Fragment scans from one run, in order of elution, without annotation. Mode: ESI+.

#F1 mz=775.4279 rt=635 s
60.0431[16.9];70.0649[100.0];72.0802[32.0];73.0822[15.0];86.0976[14.3];90.9762[15.4];98.0890[16.5];116.0666[16.2];120.0818[21.4];129.1041[17.7];140.0695[14.7];167.1175[24.8];183.1503[25.9];195.1141[17.7];197.1284[38.0];199.1076[21.1];203.1151[18.8];212.1029[21.1];217.1302[28.6];227.1029[42.1];229.1554[52.2];291.1378[15.4];296.1923[16.5];328.2172[15.4];342.1831[22.2];344.1810[86.5];345.1886[17.7];358.2136[16.2];402.2436[17.7];525.2948[15.4];526.3062[15.8];583.3223[29.3];607.3381[16.9];624.3721[57.9];625.3691[14.7];683.3848[21.8]

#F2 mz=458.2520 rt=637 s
70.0645[100.0];71.0675[9.3];81.0696[3.9];86.0953[10.9];91.0553[3.9];99.1039[5.1];119.0521[4.3];120.0433[6.2];121.0639[3.6];129.1029[4.0];133.0530[10.6];134.0483[5.5];136.9852[6.5];145.0659[5.6];155.0814[5.6];162.0919[24.0];163.0954[6.6];190.0712[4.5];192.0204[4.8];217.1338[13.2];222.0878[3.6];229.1563[15.2];230.0853[4.5];230.1558[8.6];245.1292[9.6];246.1258[3.6];253.1381[3.7];261.1601[10.2];262.1603[6.2];286.1798[6.5];289.1542[8.7];290.1571[3.9];300.2110[4.5];302.1494[3.9];336.6640[5.2];338.6941[7.7]

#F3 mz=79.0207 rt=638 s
45.9865[3.8];46.9941[17.3];47.0233[3.0];47.0317[2.4];48.9740[7.3];61.0096[5.1];62.0184[3.3];62.9885[3.8];63.9976[100.0];77.0388[3.4];79.0209[30.3]

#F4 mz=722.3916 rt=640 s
70.0646[27.6];71.0679[11.8];72.0813[17.1];84.0441[17.6];85.0482[9.3];101.0698[15.8];120.0799[30.7];127.0877[11.1];156.0772[10.1];171.1111[23.9];183.1496[9.0];197.1294[29.9];209.0966[13.3];213.1200[15.1];218.1340[9.5];229.1581[12.6];242.1495[9.5];263.1414[9.0];280.1649[9.5];298.1725[24.9];326.2244[9.8];338.6691[13.1];344.1837[26.9];366.1641[13.8];398.2470[13.6];449.2531[9.8];496.3114[9.8];537.9294[9.0];550.2816[9.5];550.8035[9.5];577.3184[9.8];671.8751[11.3];672.3712[19.6];716.1314[11.3];720.8071[12.3];722.3951[100.0]

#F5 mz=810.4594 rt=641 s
70.0648[36.6];86.0977[12.0];98.0612[8.1];130.0647[5.2];138.0885[7.3];182.9953[6.0];195.1116[9.5];197.1297[5.7];200.1382[10.6];201.1434[6.4];213.1231[4.4];227.1044[9.3];230.1120[4.7];263.1427[17.9];280.1640[4.9];285.1237[4.7];328.1320[4.4];360.1919[100.0];361.1945[29.9];391.2351[10.9];396.1504[4.9];461.2301[4.4];509.3036[4.4];563.2462[4.5];580.8373[8.2];620.3481[5.2];630.8722[7.0];638.3610[4.8];658.3409[4.9];677.8528[4.9];710.8983[5.3];743.6326[4.4];747.6396[4.7];750.9424[4.9];802.8052[4.7];803.8890[6.6]

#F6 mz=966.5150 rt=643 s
70.0642[100.0];71.0720[4.7];72.0799[13.0];83.0595[4.7];86.0959[9.3];114.0538[6.1];116.0732[4.8];123.0902[5.2];129.1006[14.1];164.1050[5.2];169.1336[24.2];171.1138[8.0];180.1368[4.7];195.0853[6.3];197.1297[4.8];199.1063[5.7];211.1434[8.2];213.0865[4.7];228.0297[5.5];263.1408[9.6];264.1299[5.5];294.1837[5.5];298.1768[4.7];356.1800[5.7];360.1911[80.2];361.1981[8.1];397.2429[8.0];459.2603[6.5];473.2771[9.6];496.3260[6.0];508.2747[9.8];607.3474[6.5];772.3932[5.8];818.0717[4.9];926.8061[5.2];962.2217[4.8]

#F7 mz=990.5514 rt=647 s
70.0637[4.9];86.0967[13.4];98.0596[6.0];117.0563[5.2];129.1014[5.4];136.0755[4.9];141.0710[5.8];219.1331[6.3];229.1522[4.7];230.1568[4.7];248.1375[21.2];265.0576[4.6];283.1049[4.8];292.1605[4.8];293.1563[6.0];327.1474[5.2];334.1727[5.5];347.2052[24.8];361.0666[4.9];383.1797[5.8];446.2757[28.1];447.2782[6.4];495.2558[5.4];533.3165[5.4];589.3334[12.3];686.3828[9.6];688.8357[4.9];712.7847[6.2];730.4081[6.3];827.4102[5.4];872.4839[4.8];946.5226[12.3];947.5233[8.0];972.8559[4.7];988.4453[5.5];990.5522[100.0]

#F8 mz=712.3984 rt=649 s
70.0647[100.0];71.0615[13.4];72.0790[20.5];84.0468[16.9];86.0979[14.2];110.0708[15.4];130.0523[16.9];147.0781[17.3];183.1493[22.8];185.1512[13.8];192.0754[13.0];193.1306[13.8];203.1129[13.0];227.1006[21.7];229.1577[16.1];230.1165[17.7];232.1127[13.4];243.0670[13.4];244.1300[75.2];245.1275[28.3];245.1411[15.7];266.0665[15.0];268.1683[15.0];321.1772[18.1];388.1654[14.6];443.1597[14.2];455.7053[15.0];482.2340[18.5];487.1957[12.6];575.3339[15.0];588.8026[17.7];604.3626[13.0];625.7061[14.6];664.7942[13.0];688.1984[12.6];705.3895[12.6]

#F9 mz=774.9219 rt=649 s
61.0105[8.8];70.0648[9.9];71.0679[8.1];72.0791[13.3];86.0970[5.9];120.0786[7.6];138.0516[6.1];173.1279[7.4];211.1491[5.7];213.1270[14.0];245.1115[8.7];253.1609[6.4];283.0657[7.0];358.2089[7.9];372.1577[6.8];440.2449[5.7];485.9514[6.4];487.2594[5.7];504.2413[7.2];508.2779[6.6];509.7814[12.2];516.3162[5.9];576.3422[6.4];581.8293[5.9];589.8255[6.8];595.3110[7.6];609.3461[5.7];650.2797[6.1];657.3724[5.9];669.2933[6.1];701.3809[9.4];702.8951[6.4];720.2946[6.1];769.9468[6.3];772.9080[6.3];774.9178[100.0]

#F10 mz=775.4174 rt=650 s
70.0649[16.5];86.0966[17.8];98.0641[5.6];99.0806[8.1];102.0572[9.2];104.0536[7.5];120.0836[6.7];123.0671[6.2];173.1296[6.0];199.0707[6.3];235.1069[6.3];275.0256[5.2];342.1792[5.4];355.1716[5.2];403.2410[6.0];452.7155[7.8];580.2548[6.2];595.2856[5.2];601.8109[5.6];605.7722[5.2];613.2397[6.0];623.8095[6.2];635.8648[6.0];647.3686[7.1];652.8637[5.6];659.7615[7.9];660.9737[6.5];686.3927[6.5];718.3850[5.9];729.8183[5.9];743.0956[5.7];753.4095[7.1];769.2822[5.7];773.4025[7.5];773.8356[7.0];775.4190[100.0]

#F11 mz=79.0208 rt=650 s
45.9862[2.2];46.9941[7.6];48.9727[4.9];61.0107[3.9];62.0176[11.2];62.9885[2.5];63.9976[100.0];79.0208[53.3]

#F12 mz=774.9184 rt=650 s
57.0576[11.7];70.0270[9.3];70.0644[27.8];72.0794[12.8];84.0801[11.2];86.0964[20.4];87.0988[10.6];98.0237[9.5];129.1018[9.8];135.0011[10.3];141.1008[9.0];167.0940[10.1];195.1122[10.6];196.1149[10.1];210.1326[11.2];246.1457[9.8];257.0811[9.3];400.2880[13.4];406.1833[9.5];431.2025[9.3];433.2423[9.5];448.1553[9.8];472.1189[9.0];506.1650[9.3];517.1721[9.8];538.7874[9.0];559.3208[9.5];594.3100[9.3];596.8202[11.4];623.3329[11.4];629.3636[11.7];634.0687[11.4];637.3391[12.5];703.6935[9.8];771.8489[9.8];774.9181[100.0]

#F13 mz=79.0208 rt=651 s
45.9863[4.0];46.9940[8.7];47.9648[2.8];48.9738[11.2];61.0096[3.7];62.0177[5.0];62.9886[13.7];63.9974[100.0];65.0004[2.8];79.0207[50.2]

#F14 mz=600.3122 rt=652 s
69.0689[4.9];70.0643[45.8];111.9878[5.5];116.0702[20.7];117.0726[5.7];120.0833[9.8];131.0689[5.5];134.0351[100.0];135.0395[6.0];136.0754[5.7];148.0878[5.8];152.0436[13.6];155.0803[5.5];162.0297[32.9];164.0752[4.9];169.0787[7.0];175.0344[5.4];180.0376[5.2];183.1495[24.8];184.1340[5.2];184.1588[6.2];196.0905[7.0];211.1447[40.0];222.9064[4.9];229.1052[5.1];229.1529[7.3];245.0702[7.0];247.1191[69.7];248.1244[23.9];257.0993[5.5];275.1133[52.1];276.1198[5.8];326.2067[13.9];367.1414[7.6];372.1615[7.1];590.8168[5.2]

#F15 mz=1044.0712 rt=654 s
70.0641[21.3];71.0676[12.0];86.0978[19.6];148.0614[16.4];181.0951[8.3];197.1295[7.6];200.1425[8.5];245.1137[100.0];246.1137[9.6];342.1813[12.8];355.1570[7.8];358.2099[10.8];360.1928[8.8];391.2318[7.5];409.2377[9.8];483.2472[10.0];537.3133[8.1];583.3208[22.4];584.3337[10.3];638.3524[22.4];765.4241[11.0];827.4250[43.7];828.4357[12.8];835.4612[11.0];865.0011[8.6];899.9530[7.6];921.5082[11.5];922.5206[16.1];927.4902[11.6];933.5249[16.6];934.5276[7.6];1027.6761[10.1];1037.0452[8.1];1042.4698[9.1];1042.5615[11.1];1044.0740[82.9]

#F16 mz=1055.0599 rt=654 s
101.0703[14.8];120.0801[16.6];134.0250[13.3];183.1505[14.4];200.1390[25.5];230.1308[14.0];242.1529[13.6];246.1344[14.4];308.1955[13.3];479.1940[15.5];554.3331[14.0];562.7733[17.7];570.2455[12.2];584.3298[12.2];623.8459[12.5];649.3474[12.2];674.2668[12.2];698.3825[14.8];718.0363[15.1];777.7257[12.2];794.3385[15.9];805.9520[21.4];828.4091[12.9];862.2884[12.2];917.3835[17.3];941.4975[12.5];956.0128[12.5];995.8372[17.0];1012.1962[18.4];1019.4132[12.2];1026.5621[14.0];1037.5023[12.5];1045.0715[34.3];1045.5786[19.2];1053.5541[13.6];1055.0652[100.0]

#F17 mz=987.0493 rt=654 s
70.0642[40.4];72.0797[9.5];149.0626[9.3];149.1183[9.5];208.1083[13.5];211.1455[10.7];217.1304[13.5];230.1105[10.9];245.1130[100.0];246.1188[13.8];343.1911[9.0];355.1613[24.5];397.2482[13.5];408.1894[9.5];428.2719[9.3];440.2509[9.3];455.2629[28.0];457.2721[12.1];472.2905[11.6];583.3204[18.1];613.2791[8.8];745.4216[13.1];776.3484[10.2];783.8506[9.0];800.4675[10.2];819.4803[9.3];827.4214[41.6];828.4337[10.2];840.7680[12.8];865.0010[11.9];865.0237[10.2];865.5021[14.3];926.3780[10.2];983.3454[15.9];985.2030[11.6];987.0484[48.9]

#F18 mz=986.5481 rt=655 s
70.0666[41.4];72.0790[14.8];86.0956[23.5];101.0710[15.0];120.0803[13.2];121.0836[9.2];126.0922[10.8];129.0643[9.5];183.1911[10.0];195.1120[10.3];229.1575[11.3];245.1125[100.0];246.1170[28.5];272.0995[9.2];284.1656[10.0];375.2444[9.2];455.2626[9.2];479.2976[10.6];486.2687[11.1];537.3019[14.8];541.3071[9.5];583.2791[11.1];583.3271[16.9];584.3261[18.2];623.3833[9.2];638.3508[17.2];650.3875[11.1];751.4228[19.8];801.9749[11.6];808.7029[16.4];827.4202[30.9];828.4241[22.9];864.5070[24.8];933.5308[12.1];948.5450[12.7];986.5497[50.1]

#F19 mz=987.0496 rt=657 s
70.0638[21.8];72.0798[5.4];84.0451[5.1];86.0955[10.1];101.0723[8.0];120.0791[5.0];183.1508[9.4];195.1146[10.0];197.1282[9.0];209.0930[9.2];211.1435[14.2];217.1341[12.5];245.1136[100.0];246.1189[13.8];308.1974[10.4];342.1824[24.2];343.1861[7.8];355.1667[6.7];391.2335[5.3];421.2813[8.8];455.2666[9.0];472.2870[8.4];486.2623[10.8];555.3262[6.2];583.3231[25.3];638.3479[9.6];639.3536[6.0];751.4332[7.9];800.4764[11.1];827.4222[30.5];828.4211[22.4];864.4990[7.2];865.0032[9.0];865.5090[6.6];933.5252[5.0];987.0452[31.7]

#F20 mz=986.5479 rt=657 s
70.0649[15.2];86.0954[4.0];120.0797[3.3];183.1497[6.0];195.1122[5.8];211.1443[6.5];245.1134[100.0];246.1174[12.9];308.1945[3.8];342.1815[10.4];355.1607[4.6];358.2094[3.6];409.2455[4.0];455.2677[8.2];472.2939[5.3];473.2953[5.4];486.2545[3.8];537.3044[3.6];583.3229[15.5];584.3264[5.0];621.3389[4.7];638.3442[8.6];650.3835[3.4];733.4144[3.9];751.4277[5.9];752.4311[3.4];800.9769[5.2];827.4205[25.2];828.4250[14.5];834.4625[3.8];864.4995[11.7];864.9967[9.6];865.4984[7.2];933.5243[3.3];947.5387[3.9];986.5479[59.1]

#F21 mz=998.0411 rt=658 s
70.0641[17.4];84.0543[5.7];86.0972[8.8];101.0704[7.0];126.0540[10.0];155.0860[4.1];157.0991[6.1];183.1507[8.1];244.1315[7.0];245.1145[16.5];247.0837[4.9];308.1964[5.0];326.1904[4.1];342.1816[5.8];359.1456[4.2];380.1760[4.1];383.2248[5.8];391.2287[4.2];430.7372[4.8];459.2503[4.6];481.2232[4.2];490.2975[4.5];533.2836[4.1];541.2961[4.1];594.3205[5.3];602.6716[4.9];680.3019[4.1];714.9141[4.1];828.4258[4.6];865.5090[4.9];941.5078[6.6];986.3547[5.0];987.5416[6.0];988.0536[19.0];988.5554[11.3];998.0424[100.0]

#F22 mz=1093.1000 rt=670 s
70.0646[20.8];86.0986[41.6];101.0779[23.6];199.1073[43.8];217.1348[27.5];227.1019[100.0];245.1267[33.7];253.1966[25.9];342.1804[23.0];344.1811[84.3];345.1832[37.1];389.2160[42.7];427.2683[28.6];460.2182[24.2];468.2791[33.1];472.2386[31.5];513.2825[21.4];559.2842[21.4];574.9771[23.6];583.3188[37.1];620.3248[21.4];638.3466[54.5];759.4007[30.3];834.4816[23.0];835.4814[21.9];847.4479[26.4];866.4786[24.7];926.4883[97.8];927.4855[86.5];934.5264[29.8];970.0417[25.3];1032.6119[28.1];1035.2870[30.3];1060.3000[21.9];1093.0905[54.5];1093.1082[61.3]

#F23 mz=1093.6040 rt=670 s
70.0647[13.0];84.0423[18.4];86.0993[13.3];126.0535[14.0];199.1068[13.6];217.1436[17.1];227.1034[56.0];229.1203[18.4];233.1647[12.6];245.1258[13.6];269.9870[13.0];300.1320[14.0];330.2165[14.7];338.1353[22.5];342.1813[16.4];344.1809[100.0];345.1872[14.3];375.2433[16.4];417.7385[12.3];455.2617[18.8];502.2763[13.6];537.3086[17.7];583.3232[16.4];584.3223[43.7];638.3541[23.5];834.4695[21.2];866.4720[18.1];868.8827[16.4];926.4871[74.8];927.4867[30.4];928.4853[19.5];933.5318[17.7];1025.5551[12.6];1032.5963[26.3];1042.5756[13.0];1093.6101[77.5]

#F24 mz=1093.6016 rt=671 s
86.0951[17.0];130.0718[11.4];167.1181[12.0];176.0672[14.3];197.1299[15.8];213.1218[17.8];227.1029[70.2];228.1319[35.7];229.1187[13.5];297.1970[12.9];299.1749[12.3];307.1090[13.2];308.1939[18.4];310.1496[11.4];342.1801[17.5];344.1830[71.6];409.2459[18.7];455.2662[26.0];468.2652[15.2];472.2373[21.1];472.2974[19.3];552.7611[11.4];583.3246[36.0];584.3306[14.0];638.3509[37.7];639.3530[15.5];726.4133[12.6];865.3877[12.3];865.4673[12.9];909.1632[13.2];926.4792[34.5];927.4996[40.6];928.4943[12.9];933.5141[18.4];1032.5869[25.7];1093.6018[100.0]

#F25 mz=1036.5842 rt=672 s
70.0653[61.5];72.0797[14.3];169.1346[16.2];197.1313[18.1];199.1073[15.8];212.1036[24.5];218.0779[14.3];225.1111[13.2];227.1025[38.9];230.1228[15.1];244.1303[17.7];298.1725[18.5];342.1842[21.1];344.1806[100.0];395.2659[24.1];455.2702[14.0];457.2723[17.7];472.2397[20.4];472.2875[18.1];474.2802[13.6];583.3195[48.3];620.3430[18.5];632.3875[14.7];639.3506[14.7];767.0549[16.2];794.7790[16.2];816.7185[17.0];836.3480[14.3];915.5221[14.0];926.4902[45.7];928.5012[21.5];947.5435[18.9];990.4009[18.1];1003.9149[21.5];1032.7617[18.9];1036.5770[52.4]

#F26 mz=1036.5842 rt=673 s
70.0645[34.1];72.0802[23.2];98.0611[8.1];177.1014[9.4];183.1482[9.4];199.1060[12.0];227.1034[13.9];229.1177[11.0];314.1877[13.9];342.1798[21.1];344.1804[76.2];345.1800[17.5];358.2085[8.9];395.2648[8.9];412.2226[8.2];427.2729[9.8];455.2683[8.7];472.2355[9.6];480.2432[10.8];519.2866[7.7];583.3246[10.6];584.3315[12.2];585.3309[8.1];638.3508[8.7];682.3894[8.1];752.4272[8.6];809.4081[7.9];864.5056[7.7];865.5041[11.0];926.4877[23.0];927.4849[25.6];933.5215[13.2];947.5580[9.1];970.6145[7.9];1032.5846[13.0];1036.5837[100.0]

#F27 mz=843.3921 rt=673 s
60.0431[7.7];70.0645[14.6];74.0637[8.2];81.0683[6.4];86.0977[14.0];92.0462[6.1];103.0570[8.6];116.0697[6.2];117.0749[7.2];120.0817[8.2];136.0733[6.7];144.0464[7.2];149.0685[7.2];155.0815[8.1];156.1021[6.1];158.1362[6.1];166.1250[6.6];186.0908[6.4];199.1169[6.6];203.0860[8.9];211.1486[7.2];216.0979[9.0];262.0982[7.7];292.1239[6.6];342.1119[8.2];359.2029[11.5];360.2078[9.5];597.2703[7.9];603.3256[19.2];604.3402[7.9];666.6855[6.2];685.1595[7.6];694.3378[6.9];709.3163[7.6];805.4138[6.4];843.3934[100.0]

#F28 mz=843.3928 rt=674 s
70.0645[14.5];86.0949[12.1];148.0746[4.9];159.0143[4.9];163.0814[4.8];181.0972[5.0];217.1389[6.0];241.9179[4.8];250.1182[7.3];262.1546[5.2];330.1573[5.6];357.1866[11.8];359.2074[11.3];393.1916[5.8];426.0725[5.2];430.2405[8.2];451.0727[5.3];484.2523[8.4];527.2928[6.8];528.3117[4.9];536.2482[8.6];537.2598[5.7];585.3168[5.0];601.3491[4.9];603.3284[11.4];604.3341[16.0];605.3300[6.1];627.2524[5.3];649.3326[7.3];702.3503[5.6];740.0309[4.9];758.3459[5.8];764.3316[5.6];772.4071[5.2];786.0078[6.8];843.3911[100.0]

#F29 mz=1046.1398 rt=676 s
70.0646[64.9];72.0805[19.5];84.0433[30.2];86.0959[100.0];104.0538[27.9];129.1040[58.0];159.0910[19.5];189.1226[63.0];199.1083[34.4];229.1192[25.2];247.1272[32.1];296.1978[19.8];308.1949[35.1];316.0965[34.4];337.6574[19.8];342.1267[30.2];344.1814[92.4];404.1446[20.2];472.2948[19.5];473.2913[21.4];537.3051[29.0];555.3274[23.3];583.3212[25.6];587.6464[20.2];638.3509[27.5];751.4221[26.0];752.4368[22.5];926.4861[50.0];993.4460[23.7];1033.6311[28.6];1033.7972[24.4];1036.0789[76.3];1036.5870[79.0];1037.0878[56.1];1037.5870[22.9];1038.0914[24.8]

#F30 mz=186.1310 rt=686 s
45.0137[2.8];55.0546[3.7];61.0101[100.0];62.0099[5.1];63.0220[3.4];65.0377[6.8];75.0258[9.7];76.0275[3.2];85.0469[2.8];89.0409[9.9];90.0339[4.1];92.0499[4.7];99.0642[11.5];101.0422[4.3];115.0555[2.0];116.0497[7.6];116.9493[2.4];127.0939[12.4];130.0776[2.8];132.0728[2.0];145.1033[2.1];146.0615[2.3];156.0695[2.0];159.0950[3.1]

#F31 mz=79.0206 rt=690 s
46.9943[23.9];47.9657[4.5];48.9742[5.1];61.0110[22.7];62.0174[8.5];63.9970[100.0];64.1238[3.3];64.8293[2.3];64.9738[2.3];65.0014[7.1];68.9825[5.8];79.0214[42.9]

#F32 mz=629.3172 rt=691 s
70.0646[100.0];71.0691[10.1];120.0796[9.5];130.0675[15.0];132.0432[10.6];155.0809[17.4];211.1216[12.8];211.1488[10.9];213.0905[12.8];216.1385[11.2];227.1183[16.6];229.1295[13.6];230.1124[54.8];231.1137[9.8];231.1273[11.4];233.1317[13.9];239.1012[10.6];239.1183[9.5];255.1177[13.1];256.1143[10.9];261.1588[17.4];273.1432[13.9];277.1322[9.3];283.1090[21.3];338.2354[9.8];378.9300[9.8];380.1587[18.5];381.1600[11.4];415.2222[10.6];458.2160[10.4];459.2273[9.3];473.2809[9.5];515.2621[9.5];515.7759[9.8];570.7842[9.5];609.3355[12.8]

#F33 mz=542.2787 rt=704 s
69.0685[6.0];70.0646[100.0];71.0671[11.1];72.0794[4.3];75.0261[4.3];80.0487[4.0];116.0709[4.0];118.0687[3.9];119.0520[4.9];120.0818[7.9];136.0754[34.8];155.0813[10.1];156.0834[3.8];170.0793[3.6];187.1081[4.7];188.1059[3.6];188.1473[3.8];197.1299[6.0];206.1303[3.6];213.0864[6.7];214.0898[5.8];217.1313[6.1];226.0877[3.9];240.1682[4.4];241.1360[4.4];244.8885[4.3];245.1296[8.0];266.1686[4.4];282.1482[4.0];337.2227[7.4];363.1754[6.0];364.2094[4.6];409.2009[4.0];437.2173[4.0];447.2303[5.4];483.2339[4.6]

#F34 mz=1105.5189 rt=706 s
60.0454[14.2];62.0599[16.2];70.0637[14.2];72.0798[15.0];74.0611[13.4];84.0799[20.6];86.0946[24.9];129.1031[16.6];146.0191[22.1];147.0791[15.0];149.0683[14.2];205.0954[13.0];226.0846[18.2];288.8940[14.2];308.1378[13.4];359.2027[22.5];360.2009[14.6];373.2351[13.4];405.2068[17.4];501.2816[22.1];502.2758[13.8];525.2877[15.4];527.3013[29.2];599.2900[15.8];603.3329[31.6];604.3274[23.7];616.2795[16.2];655.3325[13.4];681.3051[18.2];779.3517[14.2];802.5866[16.2];865.4524[36.4];906.1175[16.2];975.7825[14.2];1033.5421[16.6];1105.5178[100.0]

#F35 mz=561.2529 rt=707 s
70.0649[45.0];122.0668[5.2];130.0491[6.2];136.0772[5.7];154.0712[5.4];189.0619[5.2];195.0952[7.3];196.0767[7.1];197.0942[6.2];213.0900[9.5];229.1519[5.7];230.0428[7.9];246.1074[5.5];272.1283[6.5];277.0991[5.7];286.1297[5.1];301.1077[6.8];310.1630[7.3];324.1695[5.2];328.1292[7.3];335.0819[7.3];336.1437[6.2];348.1999[5.7];349.6729[5.2];441.2515[7.6];463.7153[5.9];467.2286[5.7];481.2226[5.5];502.2552[6.2];512.7550[5.2];525.2557[7.9];525.7527[14.7];539.7729[5.5];547.2589[13.6];548.2575[13.3];561.2518[100.0]

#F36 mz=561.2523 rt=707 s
70.0648[13.2];70.0729[3.7];133.9904[4.6];135.0026[3.1];137.1117[2.8];162.0915[2.8];218.0896[2.6];219.0418[3.1];245.1324[3.3];253.0786[3.0];258.0999[3.3];269.1480[3.0];271.1316[3.0];288.9199[3.8];301.1409[2.9];310.0880[3.1];336.1452[3.7];345.6698[3.1];391.6834[3.0];399.1758[2.8];419.6780[4.3];430.1817[4.9];432.6984[4.0];461.8815[3.4];506.7291[4.1];512.7579[2.9];512.8961[3.3];520.6453[4.0];525.2573[10.8];539.2733[5.7];539.7735[4.6];542.3439[2.9];545.5996[3.0];547.7615[3.8];559.7356[2.8];561.2529[100.0]

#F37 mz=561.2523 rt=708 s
70.0649[16.1];82.9429[11.1];86.0949[8.2];110.0755[7.7];117.0457[9.0];136.0749[14.2];141.0639[12.7];149.0217[10.6];154.0188[10.8];167.0658[14.0];167.1225[7.7];169.0730[6.9];205.1395[7.1];216.0341[8.2];220.9344[8.7];221.0619[11.1];224.1043[6.9];232.0887[10.0];268.1276[7.7];274.1071[15.3];279.0947[7.4];280.1247[8.7];290.0746[6.3];299.0744[8.7];300.1403[10.3];303.2061[7.9];315.0586[9.0];340.0972[9.2];349.1156[7.7];423.1312[10.8];480.7252[10.0];493.2232[6.6];497.6960[13.2];500.1888[8.7];534.1996[6.9];561.2500[100.0]

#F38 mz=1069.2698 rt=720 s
70.0650[100.0];159.0910[78.2];160.0941[39.5];175.1206[43.7];213.0866[84.9];235.1184[42.9];245.1270[65.5];247.0774[47.1];276.1673[60.5];278.1685[45.4];284.1228[94.1];389.1423[38.7];517.3057[43.7];573.7983[42.0];630.3905[51.2];651.3444[38.7];701.4288[75.7];735.0780[38.7];759.4087[37.8];776.1954[37.8];853.7000[43.7];869.8260[73.1];870.2364[42.9];870.4346[96.7];870.8469[71.4];871.6334[44.6];927.0574[71.4];943.5446[39.5];960.8691[39.5];1022.3575[42.9];1041.7812[40.3];1058.5803[64.7];1063.2091[40.3]

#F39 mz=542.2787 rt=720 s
70.0644[100.0];71.0681[5.7];109.0641[5.7];121.0816[6.1];126.0558[13.6];136.0629[4.8];136.0764[15.9];140.9865[3.2];146.0375[5.7];155.0809[15.2];167.1165[5.0];185.0723[5.7];185.0918[6.8];197.1055[3.9];199.0748[6.6];213.0940[3.6];213.1223[3.4];217.1322[7.0];228.9917[8.2];242.1406[6.6];252.1319[9.3];266.1295[7.3];337.2168[7.9];384.2195[4.8];395.8615[6.1];417.1559[5.9];419.2567[4.1];448.2275[6.6];489.1246[3.9];514.2527[6.8];536.0558[6.3]

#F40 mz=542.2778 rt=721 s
70.0646[100.0];73.0834[11.7];80.9465[4.9];116.0697[6.5];120.0825[8.5];136.0762[35.5];138.1309[6.1];146.0583[11.0];155.0831[15.1];164.0374[5.6];169.0753[4.7];185.0920[20.4];186.0928[9.7];195.0583[5.4];213.0890[6.5];224.1436[5.6];245.1275[11.7];252.1477[8.1];259.0896[7.0];261.0284[5.2];266.1256[4.0];267.0462[3.1];310.1375[9.2];312.1668[5.4];314.8662[4.7];321.1515[5.4];332.2932[3.6];356.1353[6.5];366.1530[7.4];376.1713[8.3];409.2261[7.2];438.2332[6.5];444.2393[6.7];475.2155[6.1];519.7942[10.3]

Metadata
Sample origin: Pseudomonas aeruginosa
Mass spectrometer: timsTOF Pro
Time: grown to OD600 about 2
Medium: LB medium
Method: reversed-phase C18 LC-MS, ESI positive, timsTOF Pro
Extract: methanol
Material: bacterial cell pellet
Strain: isolate MHH17704
Project: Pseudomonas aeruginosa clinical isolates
